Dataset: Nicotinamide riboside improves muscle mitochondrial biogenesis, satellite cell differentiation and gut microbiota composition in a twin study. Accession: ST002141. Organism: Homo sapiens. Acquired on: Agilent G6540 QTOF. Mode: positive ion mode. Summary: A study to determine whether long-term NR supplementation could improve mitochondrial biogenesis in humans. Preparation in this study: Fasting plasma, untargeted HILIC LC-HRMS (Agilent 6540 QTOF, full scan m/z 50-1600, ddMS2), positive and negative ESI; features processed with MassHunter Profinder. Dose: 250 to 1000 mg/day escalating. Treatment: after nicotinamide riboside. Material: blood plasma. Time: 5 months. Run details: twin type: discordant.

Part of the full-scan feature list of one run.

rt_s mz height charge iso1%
521 279.160 6.1e2 - -
521 239.147 5.0e2 - -
521 571.456 4.1e2 - -
521 136.112 7.6e2 - -
522 708.508 6.3e2 - -
522 172.956 4.2e2 - -
522 483.408 3.8e2 - -
523 165.111 4.9e2 - -
524 243.287 4.9e2 - -
524 538.536 4.1e2 - -
524 111.055 5.5e2 - -
524 272.232 5.3e2 - -
524 316.322 4.6e2 - -
525 322.286 3.8e2 - -
525 336.325 6.1e2 - -
526 237.232 6.8e2 - -
526 229.198 6.1e2 - -
526 527.433 4.5e2 - -
527 218.981 6.6e2 - -
527 364.340 6.5e2 - -
527 312.359 3.8e2 - -
528 211.002 5.3e2 - -
528 157.170 4.0e2 - -
529 239.149 4.5e2 - -
530 177.957 1.0e3 - -
530 193.143 9.3e2 - -
530 124.039 6.5e2 - -
530 275.933 5.8e2 - -
530 157.133 3.9e2 - -
531 150.112 3.8e2 - -
532 203.064 5.1e2 - -
532 145.985 6.0e2 - -
532 276.193 5.8e2 - -
533 199.129 6.6e2 - -
533 413.267 4.7e2 - -
533 468.389 8.2e2 - -
533 114.091 4.8e2 - -
534 437.349 9.1e2 - -
535 226.181 5.1e2 - -
535 237.233 5.5e2 - -
536 428.379 4.3e2 - -
536 364.344 4.0e2 - -
536 145.076 5.6e2 - -
537 143.118 6.1e2 - -
537 372.347 4.8e2 - -
538 325.200 4.4e2 - -
538 90.935 4.4e2 - -
539 428.339 6.1e2 - -
539 199.139 4.7e2 - -
539 214.918 4.4e2 - -
541 177.957 9.1e2 - -
541 210.160 5.2e2 - -
541 276.195 9.4e2 - -
541 243.288 6.0e2 - -
541 136.931 4.5e2 - -
542 312.363 5.2e2 - -
542 340.354 5.0e2 - -
542 316.319 3.8e2 - -
543 437.344 7.9e2 - -
543 226.180 7.3e2 - -
543 213.196 4.3e2 - -
543 272.231 4.8e2 - -
543 439.382 4.1e2 - -
544 565.565 4.5e2 - -
544 218.985 5.6e2 - -
544 279.160 5.0e2 - -
544 255.945 4.7e2 - -
546 227.174 6.1e2 - -
546 84.959 4.0e2 - -
546 165.111 5.8e2 - -
547 437.345 7.8e2 - -
547 275.935 4.8e2 - -
547 142.097 7.2e2 - -
548 235.093 6.1e2 - -
549 395.167 4.4e2 - -
549 556.442 4.3e2 - -
549 340.353 4.0e2 - -
550 428.337 4.9e2 - -
550 161.071 4.4e2 - -
550 225.132 8.7e2 - -
550 143.118 5.8e2 - -
551 137.070 5.8e2 - -
551 114.065 4.7e2 - -
552 145.075 5.0e2 - -
552 340.349 4.6e2 - -
552 272.231 6.5e2 - -
554 244.191 7.4e2 - -
554 336.323 6.8e2 - -
554 273.254 4.7e2 - -
554 229.200 4.8e2 - -
555 226.178 6.2e2 - -
555 136.931 4.8e2 - -
556 239.080 3.9e2 - -
557 199.142 5.5e2 - -
557 675.673 5.4e2 - -
557 172.956 5.0e2 - -
557 225.134 6.7e2 - -
557 123.055 5.3e2 - -
558 142.947 4.4e2 - -
558 157.169 3.9e2 - -
558 111.055 4.8e2 - -
559 437.341 7.0e2 - -
559 84.959 4.0e2 - -
560 419.317 4.0e2 - -
561 316.321 4.1e2 - -
561 483.412 4.0e2 - -
561 347.014 3.9e2 - -
561 227.174 7.2e2 - -
561 193.929 4.9e2 - -
562 239.081 6.0e2 - -
562 239.147 5.5e2 - -
563 124.039 5.3e2 - -
563 308.292 4.0e2 - -
563 384.402 7.7e2 - -
563 223.117 4.2e2 - -
564 380.337 6.1e2 - -
564 229.199 5.4e2 - -
564 322.286 4.8e2 - -
564 600.471 3.8e2 - -
565 408.371 5.5e2 - -
566 123.085 7.3e2 - -
566 439.382 4.2e2 - -
566 244.189 6.6e2 - -
566 312.364 3.8e2 - -
567 237.233 6.1e2 - -
568 132.102 9.3e2 - -
568 556.440 4.7e2 - -
568 408.364 4.4e2 - -
568 103.049 4.1e2 - -
568 210.161 3.8e2 - -
570 452.393 4.5e2 - -
571 570.457 7.3e2 - -
571 239.147 4.6e2 - -
571 208.136 5.7e2 - -
572 384.405 6.0e2 - -
573 244.190 5.9e2 - -
573 424.363 5.8e2 - -
573 408.371 4.7e2 - -
574 112.039 6.7e2 - -
574 428.338 4.9e2 - -
574 312.363 4.7e2 - -
574 122.054 1.3e3 - -
574 279.159 6.8e2 - -
574 358.369 4.8e2 - -
575 600.466 4.4e2 - -
575 272.233 4.4e2 - -
576 540.441 4.1e2 - -
576 429.404 4.1e2 - -
576 437.347 9.9e2 - -
576 208.170 4.3e2 - -
577 235.000 7.3e2 - -
577 113.133 5.1e2 - -
577 316.321 4.5e2 - -
577 257.222 3.9e2 - -
578 310.310 7.7e2 - -
579 336.325 7.8e2 - -
579 199.133 6.4e2 - -
579 177.956 5.9e2 - -
579 129.102 8.8e2 - -
579 212.146 6.3e2 - -
579 468.389 6.1e2 - -
579 708.513 5.6e2 - -
579 358.093 4.1e2 - -
580 540.448 4.6e2 - -
580 266.222 4.6e2 - -
582 340.352 5.2e2 - -
582 139.049 4.2e2 - -
582 110.060 3.8e2 - -
583 199.137 5.4e2 - -
583 452.391 4.6e2 - -
583 150.112 4.6e2 - -
583 226.179 3.9e2 - -
583 369.384 3.8e2 - -
583 496.423 5.5e2 - -
583 312.361 4.8e2 - -
584 104.071 9.9e2 - -
584 384.402 8.6e2 - -
584 244.192 7.8e2 - -
584 422.329 3.8e2 - -
585 208.133 7.7e2 - -
585 227.175 5.9e2 - -
585 364.340 5.6e2 - -
585 565.566 5.0e2 - -
585 356.076 4.2e2 - -
585 239.080 5.4e2 - -
586 136.112 1.1e3 - -
586 229.197 6.4e2 - -
587 123.086 5.9e2 - -
587 243.287 5.7e2 - -
587 350.325 5.7e2 - -
587 428.333 3.8e2 - -
587 340.350 5.9e2 - -
588 408.368 5.4e2 - -
588 284.297 4.1e2 - -
590 214.254 4.1e2 - -
591 199.141 4.5e2 - -
591 227.154 4.3e2 - -
591 540.445 4.3e2 - -
591 114.091 5.8e2 - -
591 112.039 5.8e2 - -
